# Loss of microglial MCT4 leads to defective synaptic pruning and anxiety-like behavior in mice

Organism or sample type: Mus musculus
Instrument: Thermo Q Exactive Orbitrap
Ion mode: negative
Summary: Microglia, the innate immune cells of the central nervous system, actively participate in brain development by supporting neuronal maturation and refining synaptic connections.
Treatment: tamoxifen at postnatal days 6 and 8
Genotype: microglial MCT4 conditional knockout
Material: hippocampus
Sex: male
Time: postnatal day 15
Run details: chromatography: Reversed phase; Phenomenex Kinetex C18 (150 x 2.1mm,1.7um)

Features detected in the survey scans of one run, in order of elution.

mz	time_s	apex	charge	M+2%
105.044	208	4.6e4	-	-
148.050	208	4.5e4	-	-
95.024	208	4.4e4	-	-
143.035	208	4.3e4	-	-
65.997	208	4.3e4	-	-
68.013	208	4.2e4	-	-
146.035	208	4.1e4	-	-
158.046	208	3.8e4	-	-
119.035	208	3.8e4	-	-
144.055	208	3.8e4	-	-
89.013	208	3.8e4	-	-
119.024	208	3.8e4	-	-
144.019	208	3.8e4	-	-
109.003	208	3.8e4	-	-
123.030	208	3.7e4	-	-
170.046	208	3.7e4	-	-
82.039	208	3.5e4	-	-
184.062	208	3.5e4	-	-
102.008	208	3.4e4	-	-
198.078	208	3.4e4	-	-
110.034	208	3.4e4	-	-
138.030	208	3.3e4	-	-
121.998	208	3.3e4	-	-
133.998	208	3.2e4	-	-
96.008	208	3.0e4	-	-
111.018	208	3.0e4	-	-
136.014	208	2.9e4	-	-
149.046	208	2.9e4	-	-
175.061	208	2.9e4	-	-
123.019	208	2.6e4	-	-
156.030	208	2.5e4	-	-
121.014	208	2.3e4	-	-
96.055	208	2.3e4	-	-
160.062	208	2.3e4	-	-
174.077	208	2.2e4	-	-
200.093	208	2.2e4	-	-
121.039	208	2.1e4	-	-
80.024	208	2.0e4	-	-
84.007	208	2.0e4	-	-
85.003	208	2.0e4	-	-
115.013	208	1.9e4	-	-
156.055	208	1.9e4	-	-
121.003	208	1.9e4	-	-
160.050	208	1.8e4	-	-
212.093	208	1.8e4	-	-
135.019	208	1.8e4	-	-
188.057	208	1.7e4	-	-
144.043	208	1.7e4	-	-
135.066	208	1.7e4	-	-
98.034	208	1.6e4	-	-
175.025	208	1.5e4	-	-
164.045	208	1.4e4	-	-
67.029	208	1.4e4	-	-
160.025	208	1.4e4	-	-
202.073	208	1.4e4	-	-
79.029	208	1.4e4	-	-
158.010	208	1.3e4	-	-
132.030	208	1.3e4	-	-
144.030	208	1.3e4	-	-
184.025	208	1.3e4	-	-
236.096	208	1.2e4	-	-
165.077	208	1.2e4	-	-
162.030	208	1.2e4	-	-
96.019	208	1.2e4	-	-
151.025	208	1.2e4	-	-
132.006	208	1.1e4	-	-
197.057	208	1.1e4	-	-
125.034	208	1.1e4	-	-
177.041	208	1.1e4	-	-
100.014	208	1.1e4	-	-
140.009	208	1.0e4	-	-
119.047	208	1.0e4	-	-
240.100	208	1.0e4	-	-
212.057	208	9.6e3	-	-
214.073	208	9.5e3	-	-
81.044	208	9.4e3	-	-
100.003	208	9.2e3	-	-
152.045	208	9.0e3	-	-
80.915	208	9.0e3	-	-
209.057	208	8.1e3	-	-
213.052	208	7.9e3	-	-
84.019	208	7.7e3	-	-
191.056	208	6.9e3	-	-
149.993	208	6.6e3	-	-
868.559	208	6.3e3	-	-
174.066	208	5.8e3	-	-
264.100	208	5.5e3	-	-
267.143	208	5.1e3	-	-
379.252	209	9.2e4	1	-
445.371	209	7.9e4	1	-
319.240	209	6.0e4	-	-
136.890	209	5.2e4	-	-
180.033	209	3.9e4	-	-
329.270	209	2.8e4	-	-
567.535	209	2.7e4	-	-
757.656	209	2.6e4	-	-
589.468	209	2.0e4	-	-
321.238	209	2.0e4	-	-
70.816	209	1.3e4	-	-
653.458	209	1.3e4	1	-
392.319	209	9.0e3	-	-
207.011	209	7.0e3	-	-
137.890	209	6.3e3	-	-
122.974	209	6.1e3	-	-
121.059	211	9.2e3	-	-
639.575	211	7.4e3	-	-
276.053	211	6.0e3	-	-
344.174	211	4.8e3	-	-
99.990	211	7.4e3	-	-
82.016	211	7.3e3	-	-
248.581	211	5.1e3	-	-
83.049	211	4.7e3	-	-
172.070	212	5.7e3	-	-
794.541	212	5.3e3	-	-
114.008	212	4.9e3	-	-
93.044	212	4.4e3	-	-
167.020	212	5.8e3	-	-
176.093	212	4.9e3	-	-
309.174	212	4.6e3	-	-
141.019	213	4.9e4	-	-
142.015	213	2.2e4	-	-
130.027	213	1.4e4	-	-
166.015	213	9.0e3	-	-
183.041	213	5.7e3	-	-
215.104	213	4.0e3	-	-
185.057	214	6.9e3	-	-
173.065	214	4.8e3	-	-
173.057	214	4.2e3	-	-
243.123	214	4.2e3	-	-
91.012	215	5.7e3	-	-
173.009	215	4.3e3	-	-
142.040	215	2.2e4	-	-
158.071	215	8.5e3	-	-
104.011	215	7.7e3	-	-
228.088	215	5.6e3	-	-
409.311	216	4.8e4	-	-
119.043	216	7.5e3	-	-
119.975	216	5.9e3	-	-
513.361	216	5.5e3	-	-
445.238	216	1.5e4	-	-
165.040	216	1.1e4	-	-
131.011	216	1.1e4	-	-
569.328	216	9.9e3	-	-
248.581	216	5.8e3	-	-
654.461	216	5.7e3	-	-
819.532	216	5.0e3	-	-
165.004	216	4.9e3	-	-
257.139	216	4.8e3	-	-
140.024	217	1.1e4	-	-
224.093	217	6.3e3	-	-
287.113	217	4.6e3	-	-
443.242	218	3.5e4	-	-
276.029	218	2.7e4	-	-
118.917	218	1.5e4	-	-
279.029	218	1.0e4	-	-
248.034	218	8.0e3	-	-
127.075	218	5.5e3	-	-
371.137	218	5.3e3	-	-
341.174	218	8.1e4	-	-
677.549	218	6.2e4	1	43
343.170	218	3.1e4	-	-
196.062	218	1.5e4	-	-
239.104	218	8.8e3	-	-
229.084	218	7.4e3	-	-
779.573	218	5.7e3	-	-
655.456	218	5.6e3	-	-
369.268	218	4.9e3	-	-
129.032	219	7.2e3	-	-
197.076	219	4.9e3	-	-
122.054	219	4.6e3	-	-
116.933	219	5.1e4	-	-
99.007	219	1.7e4	-	-
179.056	219	5.7e3	-	-
139.014	219	5.0e3	-	-
135.038	219	4.7e3	-	-
115.029	219	4.4e3	-	-
83.000	219	4.2e3	-	-
147.030	220	8.7e4	-	-
145.014	220	3.4e4	-	-
172.025	220	1.2e4	-	-
169.014	220	1.0e4	-	-
167.035	220	9.8e3	-	-
145.998	220	6.5e3	-	-
195.042	220	6.1e3	-	-
128.024	220	6.1e3	-	-
123.038	220	5.8e3	-	-
187.025	220	4.5e3	-	-
124.014	220	9.0e4	-	-
118.003	220	6.2e4	-	-
94.003	220	5.4e4	-	-
97.003	220	4.7e4	-	-
103.016	220	2.1e4	-	-
98.011	220	1.2e4	-	-
100.014	220	7.9e3	-	-
99.990	220	6.8e3	-	-
126.029	220	6.7e3	-	-
124.998	220	5.8e3	-	-
148.025	220	5.5e3	-	-
92.032	220	5.4e3	-	-
369.257	220	5.2e3	-	-
132.866	221	3.2e4	-	-
766.510	221	5.3e3	-	-
485.271	221	4.9e3	-	-
136.862	222	8.0e3	-	-
342.176	223	1.2e4	-	-
160.867	223	1.1e4	-	-
130.930	223	3.1e4	-	-
158.870	223	1.4e4	-	-
132.928	223	1.3e4	-	-
701.594	224	9.2e4	1	17
87.007	224	8.6e4	-	-
473.384	224	5.8e4	1	-
467.286	224	5.3e4	1	-
248.080	224	3.8e4	-	-
593.372	224	3.6e4	1	-
97.064	224	3.5e4	-	-
187.060	224	3.2e4	-	-
365.164	224	2.9e4	-	-
425.185	224	2.6e4	-	-
617.482	224	2.5e4	-	-
403.324	224	2.2e4	-	-
111.007	224	1.8e4	-	-
112.998	224	1.7e4	-	-
461.348	224	1.6e4	-	-
611.383	224	1.5e4	-	-
161.099	224	1.4e4	-	-
779.576	224	1.4e4	-	-
407.265	224	1.3e4	-	-
547.421	224	1.3e4	-	-
239.092	224	1.3e4	-	-
403.288	224	1.2e4	-	-
387.293	224	9.9e3	-	-
371.137	224	9.1e3	-	-
641.570	224	8.8e3	-	-
231.087	224	1.0e5	-	-
764.520	224	8.7e4	1	-
788.521	224	7.7e4	1	-
774.544	224	7.7e4	1	83
173.044	224	7.4e4	-	-
143.070	224	7.3e4	-	-
245.103	224	7.1e4	-	-
201.076	224	6.9e4	-	-
762.506	224	6.4e4	1	-
750.544	224	6.4e4	1	-
816.531	224	5.3e4	1	38
207.105	224	5.3e4	-	-
200.985	224	4.7e4	-	-
748.528	224	4.6e4	1	-
746.513	224	4.3e4	1	-
273.134	224	4.2e4	-	-
213.076	224	3.8e4	-	-
722.513	224	3.7e4	1	-
257.103	224	3.5e4	-	-
834.530	224	3.4e4	-	-
273.098	224	3.3e4	-	-
772.528	224	3.3e4	1	-
687.578	224	3.2e4	1	-
173.056	224	3.1e4	-	-
229.108	224	3.0e4	-	-
231.123	224	3.0e4	-	-
287.113	224	2.9e4	-	-
241.108	224	2.8e4	-	-
227.092	224	2.8e4	-	-
760.491	224	2.6e4	1	-
271.119	224	2.5e4	-	-
243.087	224	2.3e4	-	-
229.071	224	2.3e4	-	-
738.508	224	2.2e4	1	-
99.044	224	2.1e4	-	-
255.087	224	2.1e4	-	-
301.129	224	2.0e4	-	-
289.129	224	2.0e4	-	-
169.050	224	2.0e4	-	-
315.145	224	1.9e4	-	-
331.139	224	1.9e4	-	-
842.542	224	1.9e4	1	-
742.539	224	1.8e4	-	-
154.050	224	1.8e4	-	-
259.082	224	1.8e4	-	-
125.059	224	1.7e4	-	-
199.060	224	1.7e4	-	-
716.524	224	1.7e4	-	-
882.529	224	1.6e4	-	-
618.484	224	1.6e4	-	-
112.014	224	1.6e4	-	-
241.217	224	1.6e4	-	-
113.059	224	1.5e4	-	-
164.034	224	1.5e4	-	-
778.577	224	1.5e4	-	-
279.233	224	1.5e4	-	-
301.094	224	1.5e4	-	-
227.055	224	1.4e4	-	-
299.113	224	1.4e4	-	-
139.075	224	1.4e4	-	-
285.097	224	1.4e4	-	-
185.045	224	1.4e4	-	-
269.103	224	1.4e4	-	-
189.076	224	1.3e4	-	-
257.066	224	1.3e4	-	-
453.270	224	1.3e4	-	-
792.530	224	1.3e4	-	-
343.139	224	1.3e4	-	-
289.093	224	1.3e4	-	-
287.150	224	1.3e4	-	-
247.118	224	1.3e4	-	-
768.513	224	1.2e4	-	-
261.098	224	1.2e4	-	-
313.129	224	1.2e4	-	-
216.095	224	1.2e4	-	-
215.055	224	1.1e4	-	-
283.118	224	1.1e4	-	-
359.171	224	1.1e4	-	-
579.357	224	1.1e4	-	-
233.102	224	1.0e4	-	-
271.082	224	1.0e4	-	-
227.067	224	9.3e3	-	-
444.244	224	9.3e3	-	-
826.560	225	9.7e4	1	-
351.203	225	9.3e4	-	-
159.938	225	8.4e4	-	-
818.590	225	6.6e4	1	-
892.607	225	5.4e4	1	-
242.985	225	5.2e4	-	-
844.605	225	4.7e4	1	-
850.560	225	3.7e4	-	-
852.575	225	3.2e4	-	-
137.034	225	2.7e4	-	-
802.560	225	2.6e4	1	-
890.591	225	2.3e4	-	-
219.175	225	1.7e4	-	-
804.573	225	1.7e4	-	-
130.050	225	1.6e4	-	-
285.134	225	1.3e4	-	-
303.145	225	1.1e4	-	-
411.169	225	1.1e4	-	-
162.841	225	7.1e4	-	-
130.956	225	4.8e4	-	-
554.346	225	3.7e4	-	-
146.024	225	3.3e4	-	-
215.009	225	3.3e4	-	-
787.596	225	2.9e4	-	-
94.924	225	2.1e4	-	-
580.361	225	2.0e4	-	-
210.931	226	1.0e5	-	-
112.984	226	8.8e4	-	-
130.943	226	7.7e4	-	-
192.958	226	7.6e4	-	-
144.922	226	6.9e4	-	-
285.083	226	6.9e4	-	-
116.971	226	6.7e4	-	-
211.928	226	5.7e4	-	-
164.838	226	5.6e4	-	-
277.051	226	5.5e4	-	-
196.024	226	4.3e4	-	-
92.926	226	3.3e4	-	-
199.097	226	2.8e4	-	-
270.942	226	2.3e4	-	-
167.833	226	9.5e4	-	-
215.128	226	8.6e4	-	-
212.926	226	8.5e4	-	-
100.932	226	8.5e4	-	-
127.039	226	8.5e4	-	-
168.988	226	7.9e4	-	-
229.144	226	7.7e4	-	-
99.924	226	7.4e4	-	-
259.118	226	6.6e4	-	-
174.991	226	6.4e4	-	-
241.144	226	5.4e4	-	-
161.912	226	4.9e4	-	-
103.039	226	4.7e4	-	-
105.959	226	4.6e4	-	-
157.086	226	4.6e4	-	-
243.123	226	4.5e4	-	-
315.181	226	4.1e4	-	-
185.117	226	3.8e4	-	-
212.979	226	3.7e4	-	-
257.139	226	3.7e4	-	-
112.987	226	3.6e4	-	-
185.081	226	3.0e4	-	-
122.031	226	2.6e4	-	-
227.128	226	2.5e4	-	-
173.117	226	2.4e4	-	-
83.049	226	2.4e4	-	-
161.044	226	2.4e4	-	-
145.086	226	2.2e4	-	-
174.933	226	2.2e4	-	-
131.070	226	2.1e4	-	-
169.086	226	2.0e4	-	-
88.039	226	1.8e4	-	-
137.023	226	1.8e4	-	-
120.921	226	9.8e4	-	-
129.018	226	9.6e4	-	-
265.148	226	6.9e4	-	-
213.149	226	6.6e4	-	-
73.028	226	6.6e4	-	-
324.871	226	6.4e4	-	-
214.921	226	6.1e4	-	-
460.820	226	6.1e4	-	-
442.809	226	5.9e4	-	-
381.880	226	5.1e4	-	-
